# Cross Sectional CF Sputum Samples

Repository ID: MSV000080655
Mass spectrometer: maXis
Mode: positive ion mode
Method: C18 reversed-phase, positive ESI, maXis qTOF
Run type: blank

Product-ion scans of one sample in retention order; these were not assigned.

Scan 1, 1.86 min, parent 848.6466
86.0950 | 19
99.0832 | 10
118.0848 | 13
141.0116 | 11
146.9819 | 16
184.0750 | 100
185.0755 | 17
185.1086 | 14
206.0542 | 13
277.1589 | 11
339.3174 | 13
461.0403 | 10
480.3301 | 10
490.2179 | 16
548.1268 | 11
557.4274 | 12
581.2752 | 10
582.3636 | 12
589.6251 | 13
595.1891 | 10
661.6013 | 12
666.5499 | 11
735.5076 | 12
735.5496 | 11
740.5858 | 15
752.5242 | 11
778.9658 | 12
787.5415 | 14
789.5392 | 10
792.4813 | 10
794.6134 | 10
795.6009 | 12
807.9964 | 13
816.5988 | 11
845.6175 | 16
845.7457 | 10

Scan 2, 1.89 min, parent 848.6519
97.1164 | 6
120.9819 | 6
123.0812 | 8
146.9844 | 8
184.0715 | 100
185.0743 | 21
201.1192 | 6
221.1302 | 6
233.0365 | 8
282.2924 | 7
336.3289 | 6
353.2928 | 8
362.7789 | 7
461.3736 | 8
502.3073 | 6
574.3708 | 6
593.2416 | 8
599.4990 | 7
614.4731 | 7
709.4787 | 7
725.5571 | 6
735.5120 | 7
735.6016 | 5
736.5292 | 6
767.5405 | 6
768.5920 | 13
782.6046 | 6
791.5774 | 5
794.5931 | 11
806.5530 | 6
807.9966 | 7
809.0105 | 9
814.5159 | 7
844.6144 | 10
845.6167 | 6
848.6528 | 13

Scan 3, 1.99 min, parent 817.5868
86.1106 | 10
88.0379 | 8
123.1142 | 9
146.9827 | 27
153.0172 | 9
153.1697 | 11
166.0455 | 9
179.1693 | 10
184.0731 | 100
185.0735 | 14
185.1521 | 9
186.0777 | 11
187.0749 | 10
194.9984 | 10
207.9966 | 9
341.3016 | 9
355.0813 | 10
465.3233 | 9
581.3718 | 9
588.4727 | 8
611.5394 | 13
627.5237 | 10
631.5338 | 9
633.5225 | 13
637.5527 | 20
674.5345 | 13
710.5491 | 9
755.5237 | 13
756.5460 | 27
757.5104 | 26
758.5315 | 11
759.5299 | 11
759.6473 | 8
761.5471 | 43
762.5563 | 16
813.6790 | 10

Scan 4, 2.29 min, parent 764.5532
82.0768 | 6
120.9668 | 4
123.0306 | 5
125.0031 | 4
133.1024 | 4
136.1214 | 4
136.1817 | 6
146.9812 | 8
165.0149 | 4
184.0740 | 100
185.0761 | 6
185.0981 | 5
186.0843 | 6
226.8784 | 4
235.2390 | 5
264.9333 | 4
265.2634 | 4
337.0990 | 4
387.2827 | 4
464.3635 | 4
514.4543 | 4
561.4766 | 4
563.5401 | 4
577.5363 | 5
585.5191 | 4
603.5267 | 4
605.5601 | 4
624.3759 | 5
638.4526 | 6
705.5026 | 4
706.5280 | 4
707.4966 | 4
709.5163 | 13
736.5107 | 4
762.5192 | 4
764.5568 | 8

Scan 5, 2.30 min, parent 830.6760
108.8981 | 12
146.9794 | 14
163.0900 | 11
164.0116 | 11
173.1357 | 11
175.1557 | 13
184.0733 | 100
185.0774 | 11
269.2378 | 12
306.9951 | 11
361.3117 | 11
387.2829 | 10
463.1906 | 12
472.3740 | 10
482.2411 | 11
586.5216 | 11
650.5784 | 16
651.6037 | 11
689.6738 | 13
692.6055 | 16
694.6212 | 12
697.1277 | 13
711.4982 | 10
736.5138 | 11
743.5764 | 12
768.4573 | 16
768.5957 | 14
769.5946 | 17
772.6273 | 17
773.6113 | 16
774.4962 | 13
774.5783 | 20
776.5999 | 11
811.5750 | 11
820.6441 | 12
826.5169 | 15

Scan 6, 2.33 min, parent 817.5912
86.0934 | 19
141.1631 | 10
146.9827 | 36
164.9916 | 10
184.0717 | 100
185.0807 | 12
186.0732 | 11
249.1562 | 12
387.2911 | 10
472.9449 | 15
489.9904 | 11
514.4052 | 10
543.3636 | 11
563.2261 | 11
611.5453 | 10
612.5529 | 13
613.4029 | 10
615.5632 | 24
616.5811 | 17
627.5518 | 11
630.5490 | 18
633.5278 | 15
634.5156 | 29
696.5092 | 13
698.5253 | 12
756.5668 | 19
757.5190 | 63
758.5231 | 18
759.5308 | 19
760.5060 | 12
761.5455 | 50
761.9788 | 10
762.6923 | 11
763.6149 | 10
815.5825 | 19
817.5959 | 18

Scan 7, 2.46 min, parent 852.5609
70.9740 | 6
104.0109 | 7
123.1145 | 5
146.9798 | 4
164.9613 | 6
169.1957 | 7
184.0737 | 100
185.0760 | 5
185.0921 | 7
284.0020 | 5
305.9870 | 9
365.2484 | 5
380.8589 | 5
391.0043 | 6
492.3558 | 6
496.1963 | 5
571.1839 | 5
575.4916 | 9
578.2321 | 6
612.5214 | 5
666.4919 | 5
667.6241 | 5
723.5641 | 5
731.4869 | 5
735.5170 | 8
773.1967 | 6
790.5892 | 5
794.6072 | 11
795.2128 | 6
795.6073 | 11
800.8002 | 5
804.5511 | 5
808.0090 | 6
849.6498 | 6
850.6423 | 5
852.5604 | 10

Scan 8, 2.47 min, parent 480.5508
85.1028 | 11
94.0499 | 13
105.0678 | 12
151.0077 | 11
162.0560 | 7
167.0385 | 11
167.0770 | 9
182.9947 | 10
184.0746 | 8
184.8873 | 9
212.9601 | 8
226.2173 | 10
242.9448 | 11
250.0732 | 7
252.8788 | 7
280.9085 | 10
285.0617 | 8
287.0959 | 7
290.2437 | 7
293.1328 | 10
323.1118 | 9
335.1821 | 7
336.1290 | 9
337.1022 | 22
337.1904 | 8
349.1656 | 9
357.1411 | 12
411.6956 | 10
444.0926 | 8
460.2691 | 7
475.3904 | 6
477.2690 | 8
477.9598 | 7
478.1858 | 7
478.5597 | 9
480.5510 | 100

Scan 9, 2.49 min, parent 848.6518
109.0767 | 12
109.1037 | 16
122.1525 | 11
129.9745 | 12
133.0841 | 10
146.9814 | 11
155.0676 | 12
158.1723 | 14
162.9962 | 14
175.1347 | 11
184.0728 | 100
185.0736 | 11
233.0218 | 11
233.1796 | 13
288.0330 | 13
292.8981 | 11
344.0289 | 10
421.2981 | 12
440.1176 | 12
445.3880 | 12
519.2587 | 11
520.2194 | 11
530.9659 | 13
552.5490 | 12
552.6564 | 12
588.2757 | 10
665.4998 | 11
723.5290 | 15
723.6396 | 13
758.5528 | 11
769.5809 | 11
790.9474 | 11
791.5848 | 13
794.6096 | 15
795.6107 | 17
818.5958 | 12

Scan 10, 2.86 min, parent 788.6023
78.8743 | 10
95.0841 | 7
125.0009 | 15
135.8919 | 10
181.9984 | 8
184.0734 | 100
185.0758 | 32
186.0808 | 6
187.0804 | 7
189.1061 | 6
235.1080 | 9
245.0998 | 6
252.0606 | 8
279.2649 | 7
283.9853 | 6
321.0959 | 6
350.2175 | 7
370.7932 | 7
375.7938 | 6
447.3430 | 8
517.3803 | 6
540.4987 | 7
601.5263 | 9
601.9993 | 7
603.5439 | 10
607.5068 | 10
612.5510 | 7
664.4830 | 9
698.5353 | 6
700.7173 | 8
724.5540 | 8
731.5110 | 11
732.4989 | 9
785.5613 | 9
786.5924 | 7
786.6649 | 7

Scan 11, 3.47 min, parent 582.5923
135.0060 | 11
147.0016 | 11
154.8747 | 11
162.0485 | 9
162.9974 | 10
170.8652 | 13
176.0647 | 14
184.8902 | 9
190.0259 | 13
198.9912 | 12
202.0143 | 10
216.9266 | 9
244.0120 | 9
254.2876 | 11
257.1517 | 9
262.1518 | 10
268.0163 | 11
281.1353 | 11
281.2957 | 33
282.2787 | 100
283.2784 | 37
284.8169 | 9
299.3057 | 44
300.3173 | 24
300.7994 | 11
303.0930 | 9
312.8303 | 10
327.2055 | 10
371.2339 | 9
442.2515 | 9
445.1449 | 13
492.5548 | 10
522.5982 | 10
529.2037 | 11
537.5366 | 17
539.5475 | 9

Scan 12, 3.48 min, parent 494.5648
82.9418 | 7
87.9727 | 5
107.0885 | 6
111.1144 | 5
114.9288 | 5
133.0887 | 5
134.0398 | 7
148.0348 | 6
151.0100 | 5
158.9658 | 6
176.0619 | 5
189.0487 | 6
190.0312 | 6
212.2411 | 7
235.1171 | 6
240.8547 | 5
240.9226 | 6
242.2790 | 12
243.2888 | 10
243.8503 | 5
244.8353 | 7
246.8457 | 6
251.0485 | 5
255.9193 | 6
256.8264 | 5
257.2630 | 7
270.2923 | 7
270.3042 | 7
311.1840 | 7
343.8628 | 5
354.8493 | 5
371.1722 | 7
393.9856 | 5
427.0008 | 6
452.4770 | 7
494.5633 | 100
